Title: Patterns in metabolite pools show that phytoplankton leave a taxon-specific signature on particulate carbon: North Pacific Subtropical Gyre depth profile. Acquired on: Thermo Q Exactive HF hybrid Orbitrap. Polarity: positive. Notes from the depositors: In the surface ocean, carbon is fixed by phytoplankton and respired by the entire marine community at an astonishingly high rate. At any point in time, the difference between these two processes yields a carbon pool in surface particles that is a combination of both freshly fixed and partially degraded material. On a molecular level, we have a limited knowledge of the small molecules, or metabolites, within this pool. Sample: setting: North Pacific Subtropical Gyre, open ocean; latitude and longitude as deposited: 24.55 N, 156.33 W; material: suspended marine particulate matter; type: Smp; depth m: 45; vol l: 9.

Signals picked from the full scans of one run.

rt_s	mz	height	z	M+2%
263	199.988	1.3e6	-	-
265	127.039	9.3e5	-	-
271	127.039	1.8e6	-	-
275	199.988	1.3e6	-	-
275	127.039	5.1e6	-	-
275	136.062	1.3e6	1	-
275	111.044	1.3e6	-	-
275	129.055	7.6e5	-	-
275	99.045	6.8e5	-	-
276	338.181	6.0e6	1	1
276	343.137	5.5e6	1	1
276	366.213	2.1e6	1	2
276	321.155	1.4e6	1	-
282	95.050	1.4e6	-	-
282	127.039	1.0e6	-	-
286	127.039	1.1e6	-	-
297	181.102	3.9e6	1	2
297	135.097	1.6e6	1	-
297	171.568	7.1e5	2	-
297	134.090	6.9e5	-	-
302	532.297	8.2e5	1	4
309	127.039	6.9e5	-	-
317	127.039	8.6e5	-	-
326	127.039	1.1e6	-	-
326	136.062	7.4e5	-	-
329	95.050	6.9e5	-	-
332	136.062	1.1e6	1	-
332	127.039	9.4e5	-	-
343	127.039	9.7e5	-	-
344	136.062	8.0e5	1	-
355	127.039	3.2e6	-	-
355	136.062	1.9e6	1	-
355	111.044	8.4e5	-	-
355	141.047	7.1e5	1	-
356	110.020	1.1e7	-	-
356	111.021	1.5e6	-	-
358	191.070	1.2e6	1	-
359	127.039	8.0e5	-	-
360	154.990	9.1e6	1	13
360	94.046	2.8e6	-	-
360	164.067	1.9e6	1	12
360	111.021	1.8e6	-	-
360	123.041	1.6e6	1	-
360	169.977	1.6e6	1	-
360	171.993	1.3e6	1	2
360	131.534	1.2e6	-	-
360	110.522	1.0e6	-	-
360	303.884	1.0e6	1	-
360	112.018	7.2e5	-	-
361	199.988	3.2e6	-	-
362	182.985	2.5e6	1	9
362	95.050	9.6e5	1	-
362	151.035	8.7e5	1	13
362	200.147	7.1e5	1	4
364	127.039	7.7e5	-	-
377	183.989	9.1e5	1	8
379	167.994	2.5e6	1	8
381	127.039	1.1e6	-	-
381	136.062	8.5e5	-	-
392	111.021	8.7e5	-	-
392	586.308	1.8e6	1	6
392	591.263	7.4e5	1	5
400	136.062	8.2e5	1	-
405	127.039	1.1e6	-	-
415	127.039	1.0e6	-	-
419	102.034	9.5e6	-	-
419	139.018	5.3e6	1	-
419	164.067	9.7e5	1	13
419	111.021	1.2e6	-	-
419	131.534	1.0e6	-	-
420	102.536	8.3e5	-	-
428	127.039	1.1e6	-	-
428	136.062	8.8e5	-	-
432	208.040	1.3e6	-	-
440	136.062	7.7e5	1	-
444	328.105	8.7e5	1	4
449	136.062	1.1e6	-	-
453	127.039	9.4e5	-	-
465	274.090	6.9e5	2	-
465	188.062	2.8e6	2	-
465	196.048	1.5e6	2	-
465	208.575	1.5e6	2	-
469	136.062	1.1e6	-	-
469	127.039	1.0e6	-	-
476	180.044	1.6e6	-	-
477	244.191	1.7e6	1	-
477	226.180	1.2e6	1	-
493	182.136	7.3e5	-	-
517	311.185	1.1e6	1	-
531	136.062	8.5e5	1	2
537	314.185	1.0e6	1	5
542	291.123	1.0e6	1	-
542	274.274	9.0e5	1	1
544	122.547	9.5e6	-	-
547	123.049	1.1e6	-	-
549	199.988	7.7e5	-	-
553	295.191	7.9e5	1	-
564	199.988	7.2e5	-	-
572	419.243	8.1e5	1	3
574	136.062	8.8e5	1	-
574	127.039	7.7e5	-	-
585	196.017	1.7e6	-	-
603	433.259	9.8e5	1	4
613	325.238	7.3e5	1	-
616	433.259	8.7e5	1	3
620	109.522	8.7e5	-	-
630	235.169	6.7e5	1	-
657	313.144	1.4e6	1	-
668	242.284	1.1e7	1	1
668	130.533	1.2e6	-	-
703	270.279	4.4e6	1	1
740	118.065	4.1e6	1	-
740	171.149	1.2e6	1	-
749	213.983	8.2e5	-	-
787	338.342	8.6e5	1	2
867	537.536	6.8e5	1	6
1064	114.559	6.9e5	-	-
1080	125.071	1.0e6	-	-
